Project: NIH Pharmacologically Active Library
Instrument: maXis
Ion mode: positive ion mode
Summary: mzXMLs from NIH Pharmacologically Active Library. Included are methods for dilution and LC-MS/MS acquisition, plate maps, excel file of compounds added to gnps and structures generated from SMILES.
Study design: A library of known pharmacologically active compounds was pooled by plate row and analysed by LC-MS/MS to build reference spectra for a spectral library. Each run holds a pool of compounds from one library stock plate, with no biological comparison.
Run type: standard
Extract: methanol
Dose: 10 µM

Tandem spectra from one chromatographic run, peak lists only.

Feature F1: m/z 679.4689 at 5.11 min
```
130.064 <64>
132.988 <50>
155.036 <57>
301.873 <54>
333.110 <58>
341.966 <92>
455.027 <71>
468.326 <100>
486.850 <53>
639.560 <53>
```

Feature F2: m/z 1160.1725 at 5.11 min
```
239.162 <100>
240.135 <39>
257.116 <40>
306.215 <41>
594.800 <38>
608.145 <36>
885.099 <43>
899.308 <40>
943.996 <54>
1002.311 <37>
```

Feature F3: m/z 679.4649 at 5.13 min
```
273.166 <5>
342.898 <5>
345.047 <5>
346.863 <6>
379.002 <5>
397.102 <5>
421.133 <6>
525.053 <5>
579.153 <5>
679.458 <100>
```

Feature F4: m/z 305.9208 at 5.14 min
```
44.936 <24>
124.996 <24>
148.073 <25>
151.018 <73>
179.013 <50>
193.998 <27>
196.003 <29>
212.247 <30>
238.162 <26>
305.920 <100>
```

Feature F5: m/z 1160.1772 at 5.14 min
```
239.162 <100>
240.163 <14>
241.060 <14>
242.156 <26>
328.376 <13>
441.300 <14>
546.013 <14>
671.792 <16>
792.896 <16>
943.991 <35>
```

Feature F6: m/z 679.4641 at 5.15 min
```
296.928 <3>
298.969 <3>
324.141 <3>
339.105 <4>
360.292 <4>
412.846 <3>
413.352 <3>
596.826 <4>
641.055 <3>
679.459 <100>
```

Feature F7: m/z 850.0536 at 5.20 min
```
93.015 <8>
217.948 <8>
271.160 <7>
415.860 <7>
437.193 <100>
437.874 <6>
438.187 <17>
504.002 <6>
695.794 <8>
807.996 <19>
```

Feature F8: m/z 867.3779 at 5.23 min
```
239.164 <3>
270.852 <3>
437.190 <5>
444.529 <3>
453.167 <100>
454.170 <19>
455.150 <9>
455.175 <15>
456.161 <5>
655.044 <4>
```

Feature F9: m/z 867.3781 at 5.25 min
```
53.017 <5>
309.297 <4>
372.835 <4>
437.195 <11>
452.754 <5>
453.166 <100>
454.169 <32>
455.170 <9>
456.154 <7>
607.114 <5>
```

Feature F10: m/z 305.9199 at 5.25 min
```
116.048 <32>
151.021 <78>
152.023 <33>
153.017 <48>
179.016 <49>
179.034 <39>
180.008 <38>
181.011 <35>
193.999 <100>
196.000 <29>
```

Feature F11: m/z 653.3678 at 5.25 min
```
135.006 <17>
178.038 <17>
293.072 <23>
349.080 <22>
355.198 <19>
405.022 <21>
431.169 <21>
437.194 <100>
438.191 <33>
526.321 <17>
```

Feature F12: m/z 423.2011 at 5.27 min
```
97.076 <100>
105.064 <68>
123.114 <78>
164.073 <89>
207.043 <83>
249.153 <76>
267.902 <79>
289.834 <95>
370.368 <76>
399.028 <75>
```

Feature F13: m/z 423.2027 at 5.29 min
```
162.129 <71>
215.169 <77>
220.163 <69>
222.957 <81>
234.094 <70>
243.946 <64>
328.856 <64>
329.130 <69>
333.063 <100>
365.155 <83>
```

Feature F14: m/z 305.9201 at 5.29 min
```
65.095 <32>
149.868 <35>
151.020 <42>
152.023 <42>
152.922 <35>
153.016 <43>
179.015 <68>
196.114 <28>
222.161 <37>
305.920 <100>
```

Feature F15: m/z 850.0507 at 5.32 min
```
136.035 <19>
311.212 <25>
318.970 <22>
321.920 <22>
414.088 <24>
437.186 <20>
443.016 <20>
489.185 <19>
675.573 <21>
808.000 <100>
```

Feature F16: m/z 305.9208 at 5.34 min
```
91.053 <23>
108.025 <23>
151.018 <100>
152.028 <19>
153.015 <43>
159.092 <25>
162.974 <20>
179.014 <60>
204.132 <22>
305.920 <60>
```

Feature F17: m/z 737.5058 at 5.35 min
```
282.170 <13>
291.160 <13>
385.320 <19>
416.843 <17>
417.018 <14>
417.945 <14>
479.383 <13>
592.937 <13>
663.071 <14>
737.500 <100>
```

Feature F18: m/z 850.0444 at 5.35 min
```
348.977 <24>
438.199 <32>
511.838 <30>
574.001 <27>
605.375 <31>
746.105 <25>
758.206 <25>
807.996 <100>
808.139 <24>
809.005 <63>
```

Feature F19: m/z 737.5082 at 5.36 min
```
359.827 <8>
437.194 <9>
446.222 <8>
582.929 <8>
591.112 <9>
616.211 <8>
690.684 <9>
702.767 <8>
714.699 <8>
737.498 <100>
```

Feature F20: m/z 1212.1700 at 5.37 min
```
163.035 <20>
215.826 <16>
216.936 <18>
289.096 <18>
291.157 <100>
292.171 <39>
777.331 <16>
819.215 <16>
928.421 <22>
1078.814 <18>
```

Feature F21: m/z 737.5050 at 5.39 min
```
238.177 <8>
279.099 <7>
283.191 <7>
322.159 <7>
437.500 <6>
454.496 <7>
538.833 <7>
608.233 <6>
728.520 <7>
737.504 <100>
```

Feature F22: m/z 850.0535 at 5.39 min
```
129.987 <32>
232.945 <38>
437.191 <100>
438.196 <53>
550.318 <33>
562.015 <38>
565.767 <32>
609.707 <33>
675.990 <40>
808.007 <85>
```

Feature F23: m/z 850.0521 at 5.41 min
```
242.147 <18>
256.249 <13>
258.967 <14>
298.188 <13>
303.120 <25>
434.097 <16>
437.192 <100>
438.197 <21>
807.996 <45>
808.996 <17>
```

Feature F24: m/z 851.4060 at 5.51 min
```
316.936 <21>
330.156 <23>
332.225 <20>
333.245 <21>
411.928 <21>
437.184 <23>
438.198 <31>
438.366 <26>
808.005 <100>
809.000 <30>
```

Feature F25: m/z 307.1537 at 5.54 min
```
79.977 <17>
96.982 <14>
116.050 <21>
151.017 <98>
152.023 <34>
153.017 <31>
159.129 <14>
179.013 <100>
181.009 <28>
193.999 <30>
```

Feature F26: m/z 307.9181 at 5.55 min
```
116.049 <24>
151.021 <100>
153.017 <59>
154.025 <19>
179.015 <78>
181.012 <29>
193.996 <32>
195.998 <20>
305.916 <59>
307.916 <68>
```

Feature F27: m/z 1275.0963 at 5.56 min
```
233.866 <22>
298.033 <26>
354.099 <100>
355.094 <41>
356.089 <63>
357.102 <24>
676.980 <22>
943.002 <22>
943.987 <51>
963.433 <31>
```

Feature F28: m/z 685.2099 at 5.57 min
```
297.031 <16>
299.031 <14>
299.055 <15>
300.009 <14>
303.279 <16>
354.102 <100>
354.194 <14>
356.094 <28>
357.098 <22>
372.121 <15>
```

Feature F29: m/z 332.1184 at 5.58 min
```
123.044 <34>
126.010 <28>
134.041 <27>
154.018 <100>
177.046 <25>
212.071 <28>
213.072 <48>
215.960 <27>
247.040 <26>
276.053 <43>
```

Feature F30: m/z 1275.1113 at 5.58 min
```
239.155 <16>
325.196 <13>
354.096 <100>
355.091 <46>
356.099 <33>
779.947 <14>
911.963 <15>
943.982 <50>
944.963 <20>
984.227 <16>
```

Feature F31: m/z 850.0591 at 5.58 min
```
283.144 <50>
324.002 <37>
362.850 <43>
415.941 <39>
430.984 <35>
441.083 <40>
556.743 <36>
571.443 <44>
808.008 <100>
809.008 <39>
```

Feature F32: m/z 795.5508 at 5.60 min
```
388.876 <19>
414.749 <14>
481.542 <14>
519.422 <16>
558.863 <12>
571.120 <12>
579.359 <12>
601.742 <12>
666.304 <12>
795.544 <100>
```

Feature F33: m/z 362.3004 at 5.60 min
```
102.087 <17>
103.097 <37>
123.122 <41>
128.106 <20>
133.061 <18>
143.966 <20>
202.107 <17>
283.260 <100>
283.305 <19>
340.325 <22>
```

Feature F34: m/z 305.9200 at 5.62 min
```
89.036 <12>
116.049 <26>
151.019 <100>
152.022 <16>
153.016 <71>
179.013 <66>
181.008 <38>
194.001 <39>
195.998 <15>
305.917 <53>
```

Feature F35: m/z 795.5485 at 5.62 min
```
102.949 <17>
107.967 <17>
310.977 <20>
336.910 <20>
387.872 <23>
519.558 <19>
583.568 <26>
586.721 <17>
681.436 <15>
795.544 <100>
```

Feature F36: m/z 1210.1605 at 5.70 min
```
177.060 <14>
233.151 <18>
270.230 <13>
289.154 <100>
289.217 <18>
290.161 <30>
307.157 <12>
671.755 <13>
854.605 <13>
980.664 <13>
```

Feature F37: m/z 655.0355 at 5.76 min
```
116.053 <59>
152.012 <12>
229.973 <11>
239.969 <27>
283.043 <12>
319.219 <11>
347.187 <13>
358.981 <100>
360.976 <30>
416.108 <14>
```

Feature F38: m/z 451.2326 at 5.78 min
```
125.984 <11>
179.907 <10>
213.842 <11>
217.085 <11>
229.052 <10>
316.876 <10>
318.959 <10>
325.049 <13>
341.864 <10>
451.231 <100>
```

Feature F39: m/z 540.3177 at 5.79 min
```
235.078 <82>
236.082 <100>
237.089 <84>
269.066 <63>
275.173 <39>
283.070 <37>
286.318 <41>
308.079 <60>
386.470 <36>
509.264 <54>
```

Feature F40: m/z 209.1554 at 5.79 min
```
105.069 <70>
121.064 <46>
136.086 <50>
137.070 <57>
150.117 <46>
151.112 <100>
164.964 <50>
179.108 <52>
193.128 <74>
209.157 <59>
```

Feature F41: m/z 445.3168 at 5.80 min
```
192.941 <68>
194.901 <61>
218.904 <80>
225.152 <66>
234.201 <75>
387.225 <66>
388.056 <79>
424.817 <59>
429.296 <100>
442.275 <57>
```

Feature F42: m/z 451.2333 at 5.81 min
```
138.095 <89>
143.098 <95>
185.056 <89>
208.021 <100>
235.210 <75>
246.065 <87>
269.207 <84>
274.141 <85>
322.684 <84>
341.253 <80>
```

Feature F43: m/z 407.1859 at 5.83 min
```
114.094 <67>
158.104 <78>
205.146 <72>
225.944 <68>
264.085 <100>
279.222 <80>
308.206 <85>
322.223 <68>
326.216 <90>
405.250 <75>
```

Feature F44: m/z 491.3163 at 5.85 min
```
73.885 <21>
171.016 <22>
251.120 <22>
257.149 <100>
275.162 <39>
281.155 <23>
286.991 <27>
315.206 <23>
330.186 <25>
335.695 <22>
```

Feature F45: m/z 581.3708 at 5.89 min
```
112.052 <18>
140.951 <13>
146.065 <15>
155.068 <16>
258.945 <13>
261.124 <13>
294.153 <13>
305.014 <13>
501.583 <13>
581.363 <100>
```

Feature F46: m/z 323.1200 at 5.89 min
```
95.088 <53>
108.143 <44>
130.889 <60>
135.164 <58>
147.115 <50>
159.094 <60>
173.036 <100>
198.964 <53>
224.195 <63>
321.181 <48>
```

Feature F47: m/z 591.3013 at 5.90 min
```
120.057 <7>
233.033 <7>
241.116 <10>
261.185 <9>
307.145 <100>
307.233 <8>
308.147 <20>
309.150 <12>
327.216 <9>
353.149 <8>
```

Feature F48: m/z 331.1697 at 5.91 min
```
121.064 <100>
121.099 <36>
127.016 <54>
149.098 <29>
171.920 <25>
171.994 <27>
187.016 <59>
219.041 <69>
224.896 <25>
240.262 <54>
```

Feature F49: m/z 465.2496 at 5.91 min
```
126.980 <39>
145.097 <38>
167.113 <40>
281.722 <39>
292.915 <38>
345.032 <32>
381.081 <33>
385.078 <30>
391.155 <33>
465.250 <100>
```

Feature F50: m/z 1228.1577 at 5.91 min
```
307.145 <100>
307.274 <38>
542.748 <40>
544.651 <42>
772.804 <40>
878.539 <47>
918.623 <39>
943.971 <44>
943.988 <54>
1097.031 <42>
```

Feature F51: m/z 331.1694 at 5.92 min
```
101.944 <28>
107.055 <30>
123.034 <25>
187.018 <55>
219.041 <100>
240.268 <48>
251.151 <28>
271.176 <32>
290.912 <25>
329.199 <26>
```

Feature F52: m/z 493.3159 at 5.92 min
```
155.048 <15>
157.057 <19>
238.927 <15>
249.127 <18>
258.932 <17>
286.186 <15>
321.948 <16>
335.184 <18>
490.854 <16>
493.309 <100>
```

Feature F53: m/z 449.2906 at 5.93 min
```
107.969 <13>
109.099 <12>
133.098 <13>
177.030 <12>
198.987 <12>
240.002 <12>
297.758 <14>
343.163 <11>
407.252 <13>
449.286 <100>
```

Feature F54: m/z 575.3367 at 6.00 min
```
277.177 <24>
299.159 <100>
300.161 <65>
301.136 <30>
315.114 <24>
317.171 <53>
350.901 <27>
371.177 <24>
391.120 <26>
405.799 <25>
```

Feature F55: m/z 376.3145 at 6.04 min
```
102.093 <100>
113.063 <32>
119.083 <39>
123.111 <54>
202.110 <34>
238.730 <31>
298.872 <27>
309.893 <38>
311.294 <89>
368.356 <41>
```

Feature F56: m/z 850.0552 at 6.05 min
```
127.069 <35>
252.965 <31>
255.148 <29>
444.177 <29>
544.029 <29>
550.183 <32>
565.961 <31>
601.796 <29>
650.701 <31>
807.997 <100>
```

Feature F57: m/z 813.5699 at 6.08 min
```
301.942 <73>
368.341 <58>
406.822 <86>
420.104 <78>
464.260 <58>
499.788 <69>
505.822 <61>
546.464 <68>
643.234 <88>
813.563 <100>
```

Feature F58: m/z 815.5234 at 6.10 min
```
175.968 <57>
326.136 <58>
341.201 <52>
349.426 <68>
485.073 <67>
502.917 <50>
532.820 <62>
620.918 <58>
763.773 <51>
813.546 <100>
```

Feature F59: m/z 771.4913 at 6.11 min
```
184.164 <7>
216.092 <7>
290.125 <8>
294.884 <9>
417.794 <7>
423.071 <9>
470.871 <7>
675.506 <7>
687.403 <7>
771.483 <100>
```

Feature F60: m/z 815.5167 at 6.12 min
```
101.002 <27>
309.991 <32>
315.949 <26>
316.855 <27>
335.126 <48>
356.189 <33>
382.984 <27>
470.728 <30>
775.828 <25>
815.505 <100>
```
